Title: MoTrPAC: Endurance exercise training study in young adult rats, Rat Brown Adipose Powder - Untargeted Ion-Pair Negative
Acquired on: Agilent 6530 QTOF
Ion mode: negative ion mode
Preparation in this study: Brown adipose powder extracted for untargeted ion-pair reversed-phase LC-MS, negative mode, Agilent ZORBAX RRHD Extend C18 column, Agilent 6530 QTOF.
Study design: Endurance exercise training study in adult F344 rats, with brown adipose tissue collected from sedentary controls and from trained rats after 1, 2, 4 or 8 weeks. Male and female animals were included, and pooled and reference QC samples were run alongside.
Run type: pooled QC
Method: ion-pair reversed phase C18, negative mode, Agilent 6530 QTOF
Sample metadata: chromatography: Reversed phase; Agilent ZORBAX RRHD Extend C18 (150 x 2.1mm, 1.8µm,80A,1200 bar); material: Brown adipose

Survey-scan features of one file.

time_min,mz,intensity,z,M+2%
10.42,303.084,2.0e4,1,-
10.55,408.130,1.4e5,1,5
10.55,345.135,8.8e4,1,-
10.55,691.276,4.5e4,1,13
10.55,61.989,2.8e4,-,-
10.55,782.057,2.4e4,1,17
10.55,430.112,1.5e4,1,-
10.55,445.060,1.2e4,1,14
10.60,443.125,1.1e4,1,-
10.65,579.027,1.6e5,1,5
10.65,601.009,1.7e4,1,-
10.67,804.096,2.2e4,1,-
10.67,801.096,1.1e4,1,-
10.70,887.117,3.3e4,1,12
10.74,784.150,4.9e5,1,8
10.74,991.210,5.8e4,1,18
10.74,806.131,4.1e4,1,10
10.74,869.127,1.3e4,1,16
10.75,544.049,2.4e4,1,-
10.77,638.031,5.7e4,1,6
10.77,630.085,1.4e4,1,-
10.82,482.961,1.8e4,1,6
10.94,1056.947,1.5e4,1,-
10.95,1050.932,2.8e4,1,11
10.95,603.956,2.0e4,1,8
10.95,606.931,1.2e4,1,-
10.97,505.989,8.3e5,1,3
10.97,1012.984,2.2e5,1,9
10.97,1034.966,6.0e4,1,10
10.97,521.007,2.7e4,-,-
10.97,885.112,1.9e4,-,-
10.97,886.115,1.8e4,1,21
10.97,1028.002,1.5e4,1,11
11.00,527.970,5.7e4,-,-
11.00,1065.896,2.4e4,1,10
11.05,612.948,1.2e4,1,-
11.19,972.116,1.8e4,1,26
11.22,130.945,3.2e4,1,-
11.22,132.924,1.2e4,-,-
11.25,61.989,7.3e5,-,-
11.25,326.194,3.1e5,1,2
11.25,124.985,2.2e5,-,-
11.29,1124.088,2.0e4,1,26
11.30,1071.178,8.6e5,1,21
11.32,535.085,1.7e5,2,-
11.32,1071.678,4.7e4,1,-
11.32,1082.168,4.0e4,2,-
11.34,1093.661,1.4e4,1,-
11.35,1093.158,1.4e5,1,20
11.37,1115.139,4.7e4,1,20
11.37,814.092,2.0e4,1,13
11.37,1137.121,1.7e4,1,21
11.39,766.107,4.8e4,1,11
11.47,846.065,2.5e4,1,14
11.47,868.047,1.1e4,1,18
11.54,372.214,1.2e4,1,-
11.65,1122.186,1.8e4,1,21
11.69,212.979,1.3e4,-,-
11.79,201.023,1.2e4,1,-
11.83,402.297,2.4e4,1,4
11.83,399.323,2.0e4,1,-
12.12,982.992,4.7e5,1,4
12.12,980.017,2.0e5,1,4
12.15,225.927,2.0e4,-,-
12.65,514.284,1.3e4,1,-
12.65,512.269,1.3e4,1,-
12.85,445.187,1.2e4,1,-
13.18,356.172,2.5e4,1,-
13.18,293.176,2.2e4,1,-
13.46,514.284,7.0e4,1,10
13.46,599.262,1.9e4,1,-
13.48,473.218,4.5e4,1,-
13.48,558.328,1.7e4,1,-
13.48,59.015,1.5e4,-,-
13.60,447.134,6.3e4,1,-
13.60,510.130,2.7e4,1,-
13.60,532.112,2.1e4,1,-
13.60,617.088,1.5e4,1,-
13.60,702.065,1.3e4,-,-
13.65,539.358,2.9e4,-,-
13.65,448.173,1.4e4,1,-
13.68,741.809,1.2e4,-,-
13.68,826.786,1.1e4,-,-
13.70,277.180,5.3e4,1,-
13.78,542.334,8.5e5,1,7
13.78,539.359,4.9e5,1,6
13.78,146.966,2.7e4,-,-
13.78,401.899,1.3e4,-,-
13.80,486.876,1.2e4,-,-
13.91,59.014,1.9e4,-,-
13.91,367.212,1.9e4,1,-
13.91,656.831,1.3e4,-,-
13.98,982.988,4.0e5,1,3
13.98,980.013,1.6e5,1,3
14.00,571.854,1.5e4,-,-
14.08,327.185,1.6e4,-,-
14.18,826.757,1.2e4,-,-
14.23,501.276,2.9e4,1,-
14.25,401.882,1.2e4,-,-
14.26,146.960,2.6e4,-,-
